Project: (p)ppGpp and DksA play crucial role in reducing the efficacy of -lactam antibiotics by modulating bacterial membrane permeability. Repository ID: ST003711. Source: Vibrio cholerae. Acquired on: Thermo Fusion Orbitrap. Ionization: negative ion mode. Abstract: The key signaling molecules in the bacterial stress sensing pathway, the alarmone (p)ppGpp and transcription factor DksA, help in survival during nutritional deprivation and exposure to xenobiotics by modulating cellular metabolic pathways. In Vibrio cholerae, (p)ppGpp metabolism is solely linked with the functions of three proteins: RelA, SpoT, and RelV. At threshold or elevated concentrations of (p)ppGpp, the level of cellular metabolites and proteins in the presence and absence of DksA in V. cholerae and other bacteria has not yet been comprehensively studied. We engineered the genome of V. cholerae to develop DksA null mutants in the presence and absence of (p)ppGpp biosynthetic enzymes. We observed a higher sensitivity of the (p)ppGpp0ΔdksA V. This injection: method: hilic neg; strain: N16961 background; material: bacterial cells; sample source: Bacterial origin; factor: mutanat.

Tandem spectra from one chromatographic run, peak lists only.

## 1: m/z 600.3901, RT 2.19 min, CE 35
[[51.044] 2, [61.056] 2, [80.930] 1, [92.927] 4, [93.077] 2, [108.901] 2, [177.195] 2, [278.086] 2, [334.767] 2, [564.411] 4, [600.389] 100]

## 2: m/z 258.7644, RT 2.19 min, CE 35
[[80.965] 8, [97.927] 4, [108.902] 100, [110.899] 73, [110.975] 5, [160.195] 4, [168.839] 5, [199.169] 7, [212.877] 5, [219.845] 5, [222.842] 7]

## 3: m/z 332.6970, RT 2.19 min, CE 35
[[80.965] 6, [108.902] 100, [110.899] 61]

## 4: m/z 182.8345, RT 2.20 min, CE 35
[[54.068] 9, [61.988] 18, [108.901] 100, [113.865] 9, [129.949] 10, [134.976] 9, [142.101] 12, [145.050] 12, [173.896] 9]

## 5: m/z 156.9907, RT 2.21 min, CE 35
[[59.013] 100]

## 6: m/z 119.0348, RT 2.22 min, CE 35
[[59.014] 100]

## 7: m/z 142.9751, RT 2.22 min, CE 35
[[59.014] 100]

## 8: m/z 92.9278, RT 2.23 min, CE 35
[[56.797] 47, [57.133] 44, [57.257] 46, [57.675] 52, [64.644] 48, [65.014] 100, [72.634] 55, [73.184] 47]

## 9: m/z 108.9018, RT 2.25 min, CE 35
[[56.799] 88, [59.652] 89, [60.542] 90, [61.069] 94, [62.144] 97, [81.806] 93, [84.550] 88, [108.901] 100]

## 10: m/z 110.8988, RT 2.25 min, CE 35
[[80.965] 100]

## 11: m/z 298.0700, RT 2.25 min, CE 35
[[92.927] 88, [182.909] 54, [183.011] 73, [243.881] 100]

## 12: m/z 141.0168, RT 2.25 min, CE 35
[[59.014] 100]

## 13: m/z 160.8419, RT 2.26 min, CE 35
[[54.196] 8, [59.013] 19, [88.443] 8, [116.928] 10, [124.457] 8, [160.842] 100]

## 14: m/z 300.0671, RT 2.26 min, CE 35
[[92.927] 100, [111.898] 48, [143.864] 54, [199.047] 52, [224.131] 56]

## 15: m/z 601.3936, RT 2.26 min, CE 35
[[61.069] 14, [65.005] 16, [160.863] 13, [509.351] 15, [601.392] 100]

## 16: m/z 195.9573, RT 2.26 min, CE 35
[[58.061] 5, [59.013] 54, [60.017] 5, [61.988] 8, [122.024] 29, [147.030] 4, [149.975] 7, [149.982] 8, [149.997] 8, [150.005] 5, [160.842] 100]

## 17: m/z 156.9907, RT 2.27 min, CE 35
[[59.014] 100]

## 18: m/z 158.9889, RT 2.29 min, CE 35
[[59.014] 100, [61.018] 5]

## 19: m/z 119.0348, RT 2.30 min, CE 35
[[59.014] 100]

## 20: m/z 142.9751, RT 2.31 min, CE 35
[[59.014] 100]

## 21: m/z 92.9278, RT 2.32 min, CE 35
[[50.629] 33, [53.537] 27, [53.787] 25, [64.006] 43, [65.014] 100, [73.769] 31, [84.063] 29]

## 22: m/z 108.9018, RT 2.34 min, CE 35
[[53.044] 97, [57.323] 87, [59.024] 100, [68.992] 99, [84.295] 100]

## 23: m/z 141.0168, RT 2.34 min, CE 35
[[59.014] 100]

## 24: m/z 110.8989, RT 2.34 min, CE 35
[[51.098] 37, [55.743] 37, [56.213] 35, [60.714] 36, [73.972] 36, [80.965] 100, [90.797] 41, [96.322] 36]

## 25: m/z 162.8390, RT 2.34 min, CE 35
[[61.988] 15, [79.983] 9, [89.024] 91, [162.839] 100]

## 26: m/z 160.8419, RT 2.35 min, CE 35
[[59.013] 28, [89.975] 9, [100.052] 8, [147.162] 9, [160.842] 100]

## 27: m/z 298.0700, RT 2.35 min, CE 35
[[67.080] 40, [205.103] 51, [243.882] 100]

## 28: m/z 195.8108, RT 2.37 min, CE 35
[[59.014] 100, [114.907] 5, [160.842] 93, [194.181] 4, [195.810] 15]

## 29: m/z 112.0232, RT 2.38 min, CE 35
[[53.015] 88, [55.160] 85, [55.565] 100, [55.758] 94, [67.691] 87, [79.965] 90]

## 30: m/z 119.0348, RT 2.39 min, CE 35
[[59.014] 100]

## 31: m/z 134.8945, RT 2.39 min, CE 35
[[65.014] 24, [66.009] 8, [92.025] 100, [99.925] 6, [107.036] 5, [134.894] 14]

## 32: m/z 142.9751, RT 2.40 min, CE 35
[[59.014] 100]

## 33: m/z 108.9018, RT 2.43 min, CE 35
[[59.459] 81, [74.251] 100, [78.319] 84, [82.324] 78]

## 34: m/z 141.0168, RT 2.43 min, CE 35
[[59.014] 100]

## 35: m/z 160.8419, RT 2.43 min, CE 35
[[59.013] 22, [66.003] 9, [89.980] 10, [97.896] 9, [99.008] 11, [105.029] 10, [160.842] 100]

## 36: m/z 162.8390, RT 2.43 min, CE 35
[[61.988] 6, [89.024] 100, [162.838] 32]

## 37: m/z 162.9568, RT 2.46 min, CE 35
[[61.988] 8, [89.024] 100]

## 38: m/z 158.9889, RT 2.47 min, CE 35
[[59.013] 100, [61.018] 4]

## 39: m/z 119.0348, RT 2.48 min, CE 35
[[59.014] 100]

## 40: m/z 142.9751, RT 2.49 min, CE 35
[[59.014] 100]

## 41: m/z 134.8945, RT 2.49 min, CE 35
[[65.014] 24, [66.009] 9, [92.025] 100, [99.925] 5, [107.036] 5, [134.894] 12]

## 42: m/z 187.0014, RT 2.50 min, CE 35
[[89.024] 100, [110.898] 5, [115.020] 9]

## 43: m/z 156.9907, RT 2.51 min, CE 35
[[59.014] 100]

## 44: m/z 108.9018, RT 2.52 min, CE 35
[[50.556] 75, [62.437] 71, [66.606] 75, [71.691] 80, [74.449] 92, [74.452] 74, [101.945] 89, [108.902] 100]

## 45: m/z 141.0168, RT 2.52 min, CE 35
[[59.013] 100]

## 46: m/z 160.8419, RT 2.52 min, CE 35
[[50.984] 10, [59.013] 28, [61.988] 10, [63.977] 10, [65.085] 12, [160.842] 100]

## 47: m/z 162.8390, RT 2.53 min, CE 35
[[59.984] 7, [61.988] 14, [89.024] 100, [162.838] 46]

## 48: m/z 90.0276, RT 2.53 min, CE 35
[[53.256] 46, [76.124] 44, [90.027] 100]

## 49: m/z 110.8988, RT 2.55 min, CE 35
[[55.768] 100, [57.838] 80, [65.873] 74, [66.673] 76, [67.568] 89, [70.425] 78, [97.050] 65, [101.130] 94, [104.279] 67]

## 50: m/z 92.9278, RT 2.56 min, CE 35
[[53.948] 38, [59.013] 100, [65.014] 60]

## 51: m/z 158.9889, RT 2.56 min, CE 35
[[59.014] 100, [61.018] 5]

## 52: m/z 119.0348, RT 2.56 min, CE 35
[[59.014] 100]

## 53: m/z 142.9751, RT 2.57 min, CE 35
[[59.013] 100]

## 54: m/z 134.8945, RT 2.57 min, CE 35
[[65.014] 26, [66.009] 9, [92.025] 100, [99.925] 6, [107.036] 4, [134.894] 13]

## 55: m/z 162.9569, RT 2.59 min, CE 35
[[52.914] 19, [56.896] 18, [61.988] 44, [79.924] 20, [88.897] 15, [89.024] 100, [89.922] 17, [98.022] 20, [151.064] 18]

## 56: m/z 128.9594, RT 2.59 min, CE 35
[[50.404] 91, [53.930] 86, [55.205] 89, [65.116] 100, [82.468] 82, [84.056] 84, [94.963] 78]

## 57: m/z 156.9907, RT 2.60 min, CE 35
[[59.013] 100]

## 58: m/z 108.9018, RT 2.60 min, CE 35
[[51.142] 100, [52.626] 99, [57.782] 97, [75.463] 91, [88.401] 82]

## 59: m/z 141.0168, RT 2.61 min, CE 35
[[59.013] 100]

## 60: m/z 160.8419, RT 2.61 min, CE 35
[[59.013] 29, [74.996] 15, [81.034] 24, [108.086] 15, [160.842] 100]

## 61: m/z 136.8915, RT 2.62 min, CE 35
[[55.017] 16, [61.988] 19, [92.025] 34, [93.028] 53, [93.034] 51, [99.925] 47, [136.891] 100]

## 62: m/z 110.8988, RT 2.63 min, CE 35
[[60.569] 88, [65.611] 96, [66.815] 96, [72.143] 85, [77.394] 87, [91.357] 82, [91.406] 100, [95.576] 91]

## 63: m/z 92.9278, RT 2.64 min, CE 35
[[57.927] 74, [59.013] 98, [65.014] 100]
